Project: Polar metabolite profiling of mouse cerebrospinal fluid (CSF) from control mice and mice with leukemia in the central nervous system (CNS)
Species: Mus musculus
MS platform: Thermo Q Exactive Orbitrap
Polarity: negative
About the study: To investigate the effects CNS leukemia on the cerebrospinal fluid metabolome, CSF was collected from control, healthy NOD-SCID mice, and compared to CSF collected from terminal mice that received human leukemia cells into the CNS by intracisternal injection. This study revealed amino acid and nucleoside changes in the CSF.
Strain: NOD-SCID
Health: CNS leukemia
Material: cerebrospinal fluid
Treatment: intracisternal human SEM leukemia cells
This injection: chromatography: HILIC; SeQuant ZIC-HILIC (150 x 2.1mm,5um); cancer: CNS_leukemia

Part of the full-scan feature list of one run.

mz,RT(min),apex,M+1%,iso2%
351.874,17.62,6.1e5,-,-
438.930,17.62,5.2e5,23,-
534.815,17.62,4.5e5,-,-
575.790,17.62,4.0e5,-,-
668.766,17.64,1.0e6,-,-
418.841,17.64,8.2e5,-,-
375.870,17.65,4.7e6,-,-
105.019,17.65,4.3e6,-,-
628.773,17.65,4.2e6,11,8
409.357,17.65,6.5e5,-,-
356.874,17.65,5.7e5,-,-
924.685,17.65,5.3e5,-,-
372.958,17.65,4.7e5,-,-
648.769,17.65,4.5e5,-,-
284.899,17.68,1.6e6,8,-
162.955,17.68,1.1e6,-,-
312.875,17.68,9.8e5,-,-
500.825,17.68,8.9e5,-,-
383.857,17.68,8.2e5,-,-
644.747,17.68,7.9e5,-,-
257.982,17.68,5.6e5,-,-
701.753,17.68,5.5e5,-,-
302.891,17.68,5.0e5,-,-
524.805,17.68,4.6e5,-,-
220.919,17.68,4.4e5,-,-
469.825,17.68,4.1e5,-,-
356.375,17.70,5.6e5,-,-
82.975,17.70,4.1e5,-,-
578.774,17.73,8.4e5,-,-
417.846,17.73,6.9e5,-,-
856.679,17.73,6.7e5,-,-
162.968,17.73,6.6e5,-,-
472.809,17.76,1.5e6,-,-
538.780,17.76,1.3e6,7,-
352.869,17.76,8.3e5,-,-
288.896,17.76,7.7e5,-,-
259.985,17.76,6.7e5,-,-
416.948,17.76,6.7e5,13,-
350.976,17.76,4.1e5,-,-
138.942,17.78,3.9e6,-,-
